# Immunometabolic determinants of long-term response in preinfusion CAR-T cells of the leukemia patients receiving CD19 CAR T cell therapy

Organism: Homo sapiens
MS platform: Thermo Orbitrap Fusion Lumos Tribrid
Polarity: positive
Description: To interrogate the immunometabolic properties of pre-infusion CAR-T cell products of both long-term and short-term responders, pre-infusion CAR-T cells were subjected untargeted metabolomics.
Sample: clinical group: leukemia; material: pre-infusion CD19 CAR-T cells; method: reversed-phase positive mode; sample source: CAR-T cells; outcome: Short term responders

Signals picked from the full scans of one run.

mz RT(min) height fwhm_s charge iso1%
603.2044 1.23 2.3e6 4 1 23
145.0496 1.23 1.9e6 5 - -
423.0644 1.23 1.7e6 4 1 12
131.1178 1.25 2.4e6 3 - -
189.0871 1.25 1.7e6 4 - -
630.0709 1.27 2.1e6 6 1 21
560.0789 1.32 4.8e6 6 1 19
124.0523 1.40 2.6e6 26 - -
123.0553 1.40 2.2e6 17 - -
131.1178 1.43 2.4e6 19 - -
325.0433 1.44 1.1e7 4 1 11
347.0252 1.44 8.3e6 4 1 10
152.0567 1.44 5.4e6 3 1 6
671.0610 1.44 2.6e6 3 1 27
649.0790 1.44 2.4e6 3 1 23
191.0485 1.50 7.3e6 3 1 6
450.1724 1.50 1.6e6 3 1 16
126.1364 1.51 2.7e8 3 1 6
125.1304 1.51 5.3e6 3 - -
148.1185 1.51 2.2e6 3 - -
118.0862 1.53 3.0e6 3 - -
370.0525 1.54 6.4e6 4 1 11
348.0705 1.55 2.0e8 3 1 11
136.0617 1.55 1.1e7 61 1 6
695.1334 1.55 3.9e6 3 - -
192.1595 1.56 8.3e6 3 1 9
204.1230 1.56 5.1e6 3 1 8
711.1283 1.56 3.5e6 3 - -
696.1177 1.56 2.9e6 3 1 14
157.0971 1.56 1.8e6 3 1 8
364.0655 1.57 2.5e7 4 1 10
349.0545 1.57 8.3e6 4 1 11
152.0567 1.57 4.2e6 4 1 6
124.0524 1.57 2.9e6 19 - -
712.1125 1.57 1.7e6 3 1 27
308.0913 1.58 1.1e7 3 1 9
137.0457 1.59 3.2e7 4 1 6
159.0277 1.60 3.1e6 4 - -
123.0553 1.60 1.5e7 6 1 6
268.2456 1.60 2.2e6 79 - -
219.0413 1.72 2.4e7 6 1 7
446.0230 1.72 1.8e6 5 - -
214.0860 1.73 9.3e6 6 1 7
118.0862 1.77 1.8e6 11 - -
131.1178 1.83 2.6e6 115 - -
364.0655 1.85 5.1e6 6 1 11
118.0862 1.86 1.8e6 16 - -
349.0545 1.91 2.1e6 7 1 11
308.0912 1.96 2.6e6 5 1 12
123.0553 2.00 1.1e7 13 1 6
143.0815 2.02 1.7e6 192 - -
137.0457 2.03 1.3e7 7 1 6
219.0414 2.10 1.4e7 6 1 6
214.0860 2.10 7.2e6 6 1 6
118.0862 2.15 2.1e6 4 - -
130.0498 2.17 1.6e6 19 - -
130.0498 2.23 5.5e6 5 1 7
118.0862 2.28 1.7e6 5 - -
130.0498 2.45 3.5e6 4 - -
118.0862 2.47 1.9e6 7 - -
136.0617 2.51 6.6e6 32 - -
104.0421 2.66 1.6e6 2 - -
118.0862 2.70 1.7e6 6 - -
283.0577 2.71 2.2e6 9 - -
104.0422 2.71 1.9e6 6 1 5
105.0484 2.71 1.8e6 5 - -
225.0606 2.71 1.7e6 133 - -
136.0617 2.72 6.1e6 5 - -
182.0813 2.77 1.8e6 16 - -
123.0553 2.81 2.8e6 38 - -
136.0617 2.87 6.3e6 19 - -
357.0673 2.98 4.2e6 182 - -
307.0834 3.06 2.9e6 8 2 30
118.0862 3.08 1.9e6 21 - -
136.0617 3.13 6.3e6 9 - -
132.1018 3.16 2.6e6 9 1 8
188.0918 3.23 6.2e7 7 1 8
210.0737 3.23 6.5e6 7 1 10
375.1759 3.23 3.7e6 5 1 17
397.1581 3.23 3.3e6 4 1 15
118.0862 3.23 1.6e6 4 - -
170.0811 3.24 1.0e7 7 1 9
152.0707 3.24 2.1e6 7 1 9
297.0826 3.31 9.0e6 137 - -
281.0510 3.31 2.9e6 138 - -
223.0637 3.32 1.7e7 135 - -
118.0862 3.38 1.8e6 4 - -
132.1019 3.42 4.0e6 9 - -
136.0617 3.47 6.7e6 17 - -
445.1201 3.52 2.2e6 184 1 41
371.1013 3.53 7.1e7 181 1 35
136.0617 3.59 6.2e6 7 - -
131.1178 3.59 2.5e6 29 - -
118.0862 3.59 1.9e6 15 - -
299.0618 3.64 5.9e6 136 - -
307.0834 3.64 2.4e6 7 2 30
225.0430 3.67 2.4e6 135 - -
355.0701 3.73 2.4e7 182 1 30
224.0633 3.76 2.1e6 134 - -
118.0862 3.84 2.1e6 11 1 7
